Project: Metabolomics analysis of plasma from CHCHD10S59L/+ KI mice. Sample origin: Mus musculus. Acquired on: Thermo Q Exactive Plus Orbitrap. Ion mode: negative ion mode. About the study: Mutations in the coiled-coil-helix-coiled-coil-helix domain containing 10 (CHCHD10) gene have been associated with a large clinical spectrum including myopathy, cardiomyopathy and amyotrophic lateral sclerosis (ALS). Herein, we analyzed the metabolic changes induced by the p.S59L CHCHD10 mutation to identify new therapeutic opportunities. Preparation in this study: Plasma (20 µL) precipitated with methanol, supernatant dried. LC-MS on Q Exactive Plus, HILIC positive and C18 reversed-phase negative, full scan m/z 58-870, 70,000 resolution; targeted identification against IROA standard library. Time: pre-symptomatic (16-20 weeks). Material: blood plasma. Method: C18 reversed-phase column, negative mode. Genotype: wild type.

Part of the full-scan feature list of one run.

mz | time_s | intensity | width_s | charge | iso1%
100.925 | 746 | 3.1e5 | 47 | - | -
555.216 | 747 | 2.5e5 | 3 | 1 | 29
291.161 | 747 | 4.4e5 | 5 | - | -
385.200 | 747 | 3.2e5 | 3 | - | -
118.926 | 747 | 3.2e5 | 9 | - | -
114.989 | 747 | 2.1e5 | 65 | - | -
250.145 | 748 | 1.1e6 | 3 | 1 | 15
267.197 | 749 | 2.9e5 | 5 | - | -
483.306 | 750 | 1.8e5 | 5 | - | -
339.216 | 750 | 4.7e5 | 6 | 1 | 22
455.317 | 750 | 4.0e5 | 3 | 1 | 30
389.270 | 750 | 2.8e5 | 3 | - | -
407.204 | 750 | 2.2e5 | 6 | 1 | 23
554.311 | 750 | 2.1e5 | 4 | - | -
117.918 | 750 | 9.8e5 | 1 | - | -
393.227 | 750 | 7.8e5 | 3 | 1 | 24
114.933 | 750 | 5.3e5 | 3 | - | -
312.255 | 750 | 4.2e5 | 3 | 1 | 17
461.214 | 750 | 2.4e5 | 3 | - | -
369.229 | 750 | 1.9e5 | 4 | 1 | 35
223.110 | 750 | 1.7e5 | 10 | - | -
517.283 | 751 | 4.3e5 | 7 | 1 | 26
309.102 | 751 | 2.2e5 | 12 | - | -
241.145 | 751 | 1.9e5 | 3 | - | -
572.244 | 752 | 1.7e5 | 6 | - | -
445.150 | 752 | 3.9e5 | 30 | - | -
712.231 | 753 | 3.0e5 | 7 | - | -
644.244 | 753 | 4.1e5 | 7 | - | -
786.236 | 753 | 3.6e5 | 7 | 1 | 32
115.932 | 753 | 2.2e5 | 3 | - | -
443.302 | 753 | 1.6e5 | 11 | - | -
718.248 | 753 | 7.7e5 | 8 | 1 | 33
243.160 | 753 | 2.6e5 | 3 | - | -
780.219 | 753 | 2.1e5 | 6 | - | -
199.170 | 753 | 1.9e5 | 2 | - | -
255.197 | 753 | 2.3e5 | 3 | - | -
115.907 | 753 | 1.7e5 | 5 | - | -
431.203 | 754 | 5.1e5 | 3 | 1 | 27
281.213 | 754 | 1.9e5 | 4 | - | -
584.280 | 754 | 2.1e5 | 3 | - | -
267.197 | 755 | 3.3e5 | 3 | 1 | 16
337.239 | 755 | 2.2e5 | 4 | 1 | 25
499.192 | 755 | 2.0e5 | 4 | - | -
361.200 | 755 | 6.3e5 | 9 | - | -
297.208 | 755 | 3.2e5 | 3 | - | -
582.341 | 755 | 2.3e5 | 7 | - | -
407.242 | 755 | 2.2e5 | 3 | - | -
117.918 | 755 | 1.1e6 | 1 | - | -
385.260 | 755 | 8.3e5 | 3 | 1 | 22
599.321 | 755 | 1.6e5 | 22 | 1 | 45
378.166 | 755 | 2.5e5 | 21 | - | -
117.918 | 756 | 1.1e6 | 2 | - | -
261.044 | 757 | 2.4e5 | 29 | - | -
132.941 | 757 | 1.9e5 | 5 | - | -
132.922 | 757 | 9.8e5 | 56 | - | -
279.128 | 757 | 2.7e5 | 16 | - | -
513.137 | 757 | 2.2e5 | 17 | - | -
355.250 | 757 | 2.0e5 | 5 | - | -
429.188 | 758 | 2.9e5 | 6 | - | -
237.100 | 758 | 2.3e5 | 10 | - | -
304.084 | 759 | 3.0e5 | 9 | - | -
648.245 | 759 | 2.9e5 | 8 | 1 | 32
580.257 | 760 | 7.4e5 | 9 | 1 | 34
317.213 | 760 | 3.6e5 | 3 | 1 | 29
260.917 | 760 | 2.3e5 | 119 | - | -
545.277 | 760 | 2.1e5 | 5 | - | -
132.981 | 760 | 1.6e5 | 40 | - | -
499.294 | 760 | 3.0e5 | 6 | - | -
117.918 | 760 | 9.9e5 | 2 | - | -
311.185 | 760 | 2.7e5 | 2 | - | -
255.197 | 760 | 1.8e5 | 5 | - | -
333.205 | 761 | 4.0e5 | 3 | 1 | 24
341.213 | 761 | 3.1e5 | 3 | 1 | 31
272.232 | 761 | 2.1e5 | 3 | - | -
566.278 | 761 | 1.8e5 | 6 | 1 | 44
117.918 | 761 | 9.8e5 | 1 | - | -
339.216 | 761 | 2.6e5 | 3 | 1 | 19
469.365 | 762 | 5.3e5 | 2 | 1 | 23
315.254 | 762 | 3.0e5 | 5 | 1 | 23
619.290 | 764 | 7.0e5 | 37 | - | -
455.318 | 764 | 2.7e5 | 3 | 1 | 35
321.205 | 764 | 3.9e5 | 3 | 1 | 16
229.181 | 764 | 1.8e5 | 16 | - | -
337.200 | 765 | 2.1e5 | 3 | - | -
115.932 | 765 | 1.9e5 | 2 | - | -
269.213 | 765 | 1.1e6 | 3 | 1 | 17
114.989 | 765 | 1.8e5 | 9 | - | -
315.057 | 765 | 6.3e5 | 4 | 1 | 22
411.216 | 765 | 6.1e5 | 2 | 1 | 20
517.174 | 765 | 2.0e5 | 3 | - | -
455.204 | 766 | 1.1e6 | 3 | 1 | 23
523.191 | 766 | 4.1e5 | 3 | 1 | 34
449.187 | 766 | 2.1e5 | 3 | 1 | 31
591.179 | 766 | 1.9e5 | 3 | - | -
115.907 | 766 | 1.7e5 | 2 | - | -
255.197 | 766 | 3.8e5 | 4 | - | -
117.918 | 767 | 1.1e6 | 10 | - | -
271.228 | 767 | 1.1e6 | 3 | 1 | 17
339.216 | 767 | 1.8e5 | 4 | - | -
305.189 | 768 | 4.2e5 | 3 | 1 | 14
373.177 | 768 | 2.0e5 | 4 | - | -
527.261 | 768 | 4.3e5 | 3 | - | -
311.202 | 768 | 1.6e5 | 3 | - | -
512.300 | 768 | 8.9e5 | 6 | 1 | 23
114.933 | 768 | 6.1e5 | 8 | - | -
453.302 | 768 | 2.8e5 | 3 | 1 | 36
595.249 | 768 | 2.5e5 | 3 | 1 | 24
580.288 | 768 | 1.6e5 | 6 | 1 | 29
281.143 | 769 | 4.1e5 | 13 | - | -
528.264 | 769 | 1.7e5 | 2 | - | -
385.260 | 769 | 5.8e5 | 3 | 1 | 26
146.960 | 770 | 5.4e5 | 3 | - | -
118.926 | 770 | 3.6e5 | 22 | - | -
455.318 | 771 | 1.1e6 | 5 | 1 | 36
620.293 | 771 | 2.3e5 | 33 | - | -
523.305 | 772 | 2.7e5 | 5 | 1 | 34
365.232 | 772 | 3.6e5 | 5 | 1 | 20
397.113 | 772 | 2.4e5 | 4 | 1 | 27
433.219 | 772 | 1.9e5 | 4 | 1 | 29
501.323 | 772 | 1.8e5 | 5 | - | -
380.109 | 772 | 3.6e5 | 3 | 1 | 32
317.952 | 772 | 2.0e5 | 43 | - | -
185.118 | 773 | 4.0e5 | 15 | - | -
561.271 | 773 | 2.0e5 | 2 | 1 | 34
314.234 | 773 | 2.0e5 | 4 | - | -
117.918 | 773 | 1.1e6 | 3 | - | -
363.216 | 773 | 4.5e5 | 5 | 1 | 28
533.091 | 773 | 1.7e5 | 3 | - | -
283.228 | 774 | 3.4e5 | 16 | 1 | 22
299.096 | 774 | 3.4e5 | 3 | - | -
431.203 | 774 | 1.8e5 | 5 | - | -
285.244 | 774 | 5.5e5 | 4 | 1 | 19
387.216 | 774 | 2.3e5 | 3 | 1 | 25
429.302 | 775 | 4.0e5 | 3 | 1 | 32
475.307 | 775 | 3.9e5 | 3 | 1 | 44
378.242 | 775 | 2.1e5 | 7 | 1 | 25
271.228 | 775 | 8.1e5 | 3 | 1 | 23
332.116 | 775 | 2.7e5 | 9 | - | -
339.216 | 775 | 1.8e5 | 3 | - | -
497.290 | 775 | 1.7e5 | 2 | 1 | 46
586.316 | 776 | 9.8e5 | 6 | 1 | 33
337.200 | 776 | 1.9e5 | 3 | 1 | 23
117.918 | 776 | 1.1e6 | 2 | - | -
269.213 | 776 | 8.9e5 | 3 | 1 | 18
556.326 | 776 | 5.2e5 | 5 | 1 | 36
345.244 | 776 | 2.4e5 | 3 | 1 | 22
235.170 | 776 | 1.6e5 | 3 | - | -
321.244 | 776 | 5.8e5 | 3 | 1 | 20
531.283 | 776 | 2.3e5 | 7 | - | -
114.989 | 777 | 1.9e5 | 11 | - | -
483.381 | 777 | 3.1e5 | 4 | 1 | 36
530.280 | 777 | 7.7e5 | 6 | - | -
399.276 | 777 | 4.4e5 | 4 | 1 | 26
545.277 | 777 | 4.2e5 | 5 | - | -
115.906 | 778 | 2.1e5 | 1 | - | -
654.304 | 778 | 1.7e5 | 6 | - | -
562.316 | 778 | 6.0e5 | 8 | - | -
656.886 | 778 | 2.3e5 | 39 | - | -
115.932 | 778 | 2.2e5 | 4 | - | -
398.887 | 778 | 1.8e5 | 21 | - | -
549.290 | 778 | 1.7e5 | 19 | - | -
304.915 | 779 | 4.9e5 | 143 | - | -
500.269 | 779 | 4.0e5 | 6 | - | -
385.260 | 779 | 2.8e5 | 3 | 1 | 38
114.933 | 779 | 7.1e5 | 10 | - | -
321.148 | 779 | 6.5e5 | 12 | - | -
294.954 | 779 | 2.6e5 | 81 | - | -
306.920 | 779 | 2.6e5 | 101 | - | -
563.319 | 779 | 2.0e5 | 6 | - | -
520.911 | 780 | 6.0e5 | 45 | - | -
249.964 | 780 | 2.1e5 | 45 | - | -
269.086 | 780 | 1.6e5 | 8 | - | -
372.902 | 780 | 3.2e5 | 78 | - | -
293.213 | 780 | 1.9e5 | 6 | - | -
146.960 | 781 | 5.9e5 | 10 | - | -
440.890 | 781 | 3.3e5 | 85 | - | -
508.877 | 781 | 2.7e5 | 76 | - | -
576.865 | 782 | 2.2e5 | 44 | - | -
343.228 | 783 | 3.7e5 | 3 | 1 | 27
317.213 | 783 | 3.3e5 | 3 | 1 | 30
176.960 | 783 | 1.9e5 | 110 | - | -
194.924 | 783 | 2.2e5 | 34 | - | -
396.892 | 783 | 3.7e5 | 93 | - | -
325.200 | 783 | 2.7e5 | 3 | - | -
514.894 | 784 | 7.0e5 | 79 | - | -
284.224 | 784 | 3.8e5 | 3 | - | -
258.216 | 784 | 1.7e5 | 4 | - | -
446.907 | 784 | 1.0e6 | 85 | - | -
362.942 | 784 | 3.0e5 | 47 | 1 | 21
674.291 | 784 | 2.5e5 | 7 | - | -
146.997 | 784 | 2.0e5 | 51 | - | -
385.939 | 784 | 1.7e5 | 7 | - | -
606.304 | 785 | 5.2e5 | 8 | - | -
582.882 | 785 | 5.1e5 | 77 | - | -
421.189 | 785 | 8.9e5 | 24 | - | -
335.221 | 785 | 7.2e5 | 3 | 1 | 22
489.176 | 785 | 2.9e5 | 23 | - | -
403.208 | 785 | 2.4e5 | 3 | 1 | 28
100.932 | 786 | 4.5e5 | 2 | - | -
279.164 | 786 | 2.1e5 | 27 | 1 | 18
271.228 | 787 | 4.2e5 | 6 | - | -
114.989 | 787 | 1.9e5 | 34 | - | -
355.207 | 787 | 1.6e5 | 20 | - | -
422.192 | 788 | 1.9e5 | 17 | - | -
299.920 | 788 | 1.7e5 | 47 | - | -
452.924 | 788 | 9.4e5 | 79 | - | -
113.988 | 788 | 5.5e5 | 119 | - | -
175.959 | 788 | 4.6e5 | 158 | - | -
367.247 | 788 | 2.9e5 | 6 | 1 | 24
561.272 | 788 | 1.6e5 | 3 | 1 | 34
612.332 | 788 | 7.8e5 | 6 | - | -
632.319 | 789 | 6.3e5 | 7 | 1 | 36
178.948 | 789 | 3.2e5 | 144 | - | -
700.307 | 789 | 3.0e5 | 5 | 1 | 36
279.128 | 789 | 1.8e5 | 11 | - | -
613.335 | 789 | 2.7e5 | 6 | 1 | 29
342.873 | 789 | 2.1e5 | 41 | - | -
421.258 | 790 | 3.6e5 | 3 | - | -
337.200 | 790 | 3.0e5 | 3 | 1 | 27
319.228 | 791 | 2.2e5 | 7 | - | -
341.213 | 791 | 2.4e5 | 3 | 1 | 26
238.932 | 792 | 2.5e5 | 107 | - | -
487.292 | 792 | 3.6e5 | 3 | 1 | 32
526.316 | 793 | 9.4e5 | 7 | - | -
524.279 | 793 | 2.9e5 | 3 | 1 | 27
476.279 | 793 | 2.7e5 | 3 | 1 | 24
500.279 | 793 | 2.5e5 | 3 | 1 | 33
184.915 | 793 | 3.7e5 | 46 | - | -
333.221 | 793 | 5.9e5 | 6 | 1 | 25
413.292 | 793 | 4.8e5 | 3 | 1 | 26
514.285 | 793 | 3.1e5 | 9 | 1 | 35
453.302 | 793 | 2.3e5 | 3 | 1 | 39
401.208 | 793 | 1.6e5 | 6 | - | -
527.319 | 794 | 2.7e5 | 8 | - | -
193.090 | 794 | 2.5e5 | 11 | - | -
243.197 | 794 | 4.2e5 | 24 | - | -
594.303 | 794 | 2.0e5 | 6 | - | -
457.333 | 794 | 6.8e5 | 4 | - | -
443.350 | 794 | 3.4e5 | 4 | - | -
407.281 | 794 | 6.2e5 | 3 | 1 | 31
295.228 | 795 | 5.9e5 | 3 | 1 | 19
342.172 | 795 | 5.5e5 | 3 | 1 | 26
249.150 | 795 | 1.7e5 | 4 | - | -
146.960 | 796 | 5.6e5 | 30 | - | -
100.932 | 796 | 5.2e5 | 1 | - | -
566.278 | 796 | 2.8e5 | 7 | - | -
698.390 | 796 | 2.1e5 | 4 | - | -
398.230 | 796 | 5.8e5 | 25 | - | -
588.899 | 796 | 4.1e5 | 43 | 1 | 11
650.869 | 796 | 3.4e5 | 41 | - | -
444.973 | 796 | 2.2e5 | 5 | - | -
712.406 | 797 | 3.2e5 | 4 | 1 | 35
644.852 | 797 | 2.0e5 | 24 | - | -
115.907 | 797 | 2.7e5 | 5 | - | -
718.857 | 797 | 1.8e5 | 31 | - | -
114.933 | 797 | 8.1e5 | 17 | - | -
465.215 | 797 | 3.2e5 | 24 | - | -
358.261 | 797 | 1.7e5 | 3 | - | -
118.926 | 798 | 4.8e5 | 29 | - | -
100.925 | 798 | 4.7e5 | 36 | - | -
351.203 | 798 | 4.3e5 | 3 | 1 | 21
97.930 | 798 | 2.1e5 | 37 | - | -
525.320 | 798 | 2.8e5 | 3 | - | -
458.336 | 798 | 2.1e5 | 6 | 1 | 27
680.320 | 799 | 1.0e6 | 6 | - | -
313.112 | 799 | 1.9e5 | 3 | - | -
724.307 | 799 | 7.4e5 | 7 | 1 | 33
748.307 | 799 | 3.8e5 | 6 | 1 | 37
503.340 | 799 | 2.8e5 | 3 | 1 | 45
496.275 | 799 | 2.6e5 | 7 | - | -
325.170 | 799 | 2.2e5 | 9 | - | -
342.114 | 799 | 1.7e5 | 3 | - | -
792.295 | 799 | 3.2e5 | 6 | 1 | 31
209.085 | 799 | 2.9e5 | 12 | - | -
578.303 | 799 | 2.2e5 | 6 | - | -
145.050 | 800 | 6.2e5 | 5 | - | -
681.323 | 800 | 3.9e5 | 7 | - | -
768.295 | 800 | 5.9e5 | 10 | - | -
528.309 | 800 | 2.2e5 | 6 | - | -
519.253 | 800 | 1.9e5 | 2 | 1 | 38
660.262 | 800 | 1.8e5 | 6 | 1 | 41
114.933 | 801 | 6.9e5 | 6 | - | -
504.310 | 801 | 5.6e5 | 6 | - | -
762.278 | 801 | 2.7e5 | 7 | - | -
554.303 | 801 | 4.8e5 | 7 | 1 | 38
694.290 | 801 | 3.6e5 | 8 | 1 | 35
650.278 | 801 | 3.3e5 | 8 | 1 | 45
836.282 | 801 | 2.6e5 | 10 | - | -
224.129 | 801 | 2.1e5 | 8 | - | -
512.269 | 801 | 4.7e5 | 9 | 1 | 35
415.271 | 801 | 4.0e5 | 3 | 1 | 26
437.291 | 801 | 5.7e5 | 3 | 1 | 25
636.262 | 802 | 3.6e5 | 8 | 1 | 40
535.292 | 802 | 3.0e5 | 4 | - | -
622.291 | 802 | 1.7e5 | 8 | - | -
505.313 | 802 | 1.8e5 | 7 | - | -
511.292 | 802 | 2.8e5 | 5 | - | -
256.156 | 803 | 2.3e5 | 6 | - | -
830.266 | 803 | 1.6e5 | 9 | - | -
297.244 | 803 | 7.8e5 | 5 | - | -
173.926 | 803 | 5.1e5 | 46 | - | -
612.263 | 804 | 1.6e5 | 7 | - | -
387.157 | 804 | 3.2e5 | 3 | 1 | 22
677.310 | 804 | 2.5e5 | 8 | 1 | 49
480.310 | 804 | 2.5e5 | 5 | 1 | 33
530.304 | 804 | 1.7e5 | 7 | - | -
769.298 | 804 | 2.1e5 | 8 | - | -
670.290 | 805 | 1.9e5 | 6 | - | -
738.422 | 805 | 2.2e5 | 6 | - | -
369.244 | 805 | 1.8e5 | 2 | - | -
327.255 | 807 | 8.3e5 | 3 | 1 | 22
339.216 | 807 | 6.7e5 | 3 | 1 | 21
545.277 | 807 | 5.1e5 | 3 | 1 | 33
349.237 | 807 | 2.1e5 | 3 | 1 | 25
423.276 | 807 | 2.2e5 | 4 | 1 | 41
407.203 | 808 | 2.3e5 | 3 | 1 | 25
383.292 | 808 | 1.9e5 | 3 | - | -
566.278 | 808 | 3.8e5 | 7 | 1 | 35
452.279 | 808 | 3.5e5 | 4 | 1 | 30
114.933 | 808 | 7.0e5 | 5 | - | -
497.277 | 808 | 2.4e5 | 11 | - | -
100.925 | 808 | 4.0e5 | 5 | - | -
552.332 | 809 | 3.4e5 | 9 | 1 | 30
279.128 | 809 | 2.0e5 | 8 | - | -
421.297 | 809 | 5.9e5 | 3 | 1 | 34
442.257 | 810 | 2.8e5 | 21 | - | -
260.903 | 810 | 1.7e5 | 10 | - | -
413.292 | 810 | 1.8e5 | 3 | 1 | 29
342.873 | 810 | 1.9e5 | 9 | - | -
246.887 | 810 | 1.6e5 | 12 | - | -
114.933 | 811 | 7.1e5 | 3 | - | -
118.926 | 811 | 4.3e5 | 18 | - | -
337.239 | 811 | 2.0e5 | 3 | - | -
576.865 | 811 | 1.8e5 | 9 | - | -
509.241 | 811 | 1.7e5 | 10 | - | -
650.869 | 811 | 2.9e5 | 8 | - | -
115.933 | 811 | 2.6e5 | 3 | - | -
198.931 | 812 | 4.6e5 | 13 | - | -
297.244 | 812 | 3.8e5 | 4 | - | -
115.907 | 812 | 2.3e5 | 6 | - | -
299.260 | 812 | 2.3e5 | 3 | - | -
379.157 | 812 | 2.6e5 | 8 | - | -
287.223 | 812 | 1.8e5 | 3 | - | -
485.280 | 813 | 4.5e5 | 23 | - | -
281.143 | 813 | 1.9e5 | 11 | - | -
496.275 | 813 | 6.6e5 | 8 | - | -
451.307 | 814 | 2.5e5 | 2 | - | -
614.348 | 814 | 2.1e5 | 3 | - | -
145.924 | 814 | 2.0e5 | 1 | - | -
283.228 | 814 | 1.8e5 | 3 | - | -
333.229 | 814 | 2.1e5 | 5 | - | -
529.306 | 814 | 2.1e5 | 22 | - | -
257.213 | 814 | 2.2e5 | 26 | 1 | 23
666.278 | 814 | 1.8e5 | 13 | - | -
738.278 | 815 | 5.5e5 | 10 | - | -
745.298 | 815 | 4.4e5 | 14 | 1 | 30
656.380 | 815 | 1.9e5 | 5 | - | -
806.265 | 816 | 3.4e5 | 10 | - | -
323.260 | 816 | 2.0e5 | 3 | - | -
533.303 | 816 | 1.7e5 | 4 | - | -
379.235 | 816 | 4.3e5 | 6 | 1 | 28
671.294 | 816 | 2.8e5 | 10 | - | -
84.989 | 816 | 2.1e5 | 50 | - | -
612.262 | 817 | 9.5e5 | 10 | - | -
567.350 | 817 | 4.0e5 | 7 | - | -
463.293 | 817 | 3.4e5 | 4 | 1 | 35
256.156 | 817 | 3.7e5 | 7 | 1 | 17
609.362 | 817 | 2.4e5 | 8 | - | -
531.287 | 817 | 1.9e5 | 6 | - | -
678.313 | 817 | 2.5e5 | 13 | - | -
670.396 | 818 | 3.8e5 | 6 | - | -
399.276 | 818 | 1.9e5 | 3 | - | -
481.314 | 818 | 5.5e5 | 8 | - | -
224.129 | 818 | 3.4e5 | 7 | - | -
255.233 | 818 | 2.1e5 | 5 | - | -
75.007 | 818 | 2.1e5 | 33 | - | -
171.946 | 818 | 2.0e5 | 9 | - | -
313.276 | 818 | 1.8e5 | 3 | - | -
121.028 | 818 | 1.8e5 | 54 | - | -
544.343 | 818 | 1.6e5 | 7 | - | -
626.278 | 818 | 1.0e6 | 9 | 1 | 41
680.250 | 818 | 2.6e5 | 12 | - | -
117.918 | 818 | 1.1e6 | 4 | - | -
670.290 | 818 | 9.0e5 | 10 | - | -
132.867 | 819 | 2.3e5 | 8 | - | -
594.342 | 819 | 6.8e5 | 10 | 1 | 33
613.265 | 819 | 4.2e5 | 9 | 1 | 29
598.291 | 819 | 3.9e5 | 11 | - | -
694.265 | 819 | 2.7e5 | 12 | - | -
543.340 | 819 | 9.1e5 | 9 | - | -
681.254 | 819 | 1.6e5 | 11 | - | -
688.263 | 820 | 2.0e5 | 8 | - | -
539.418 | 820 | 2.7e5 | 3 | - | -
97.930 | 820 | 1.7e5 | 5 | - | -
299.260 | 820 | 3.5e5 | 3 | 1 | 16
342.266 | 820 | 2.0e5 | 4 | - | -
739.282 | 821 | 2.1e5 | 11 | 1 | 27
351.255 | 821 | 1.9e5 | 3 | - | -
658.335 | 821 | 1.6e5 | 8 | - | -
813.286 | 822 | 2.2e5 | 11 | - | -
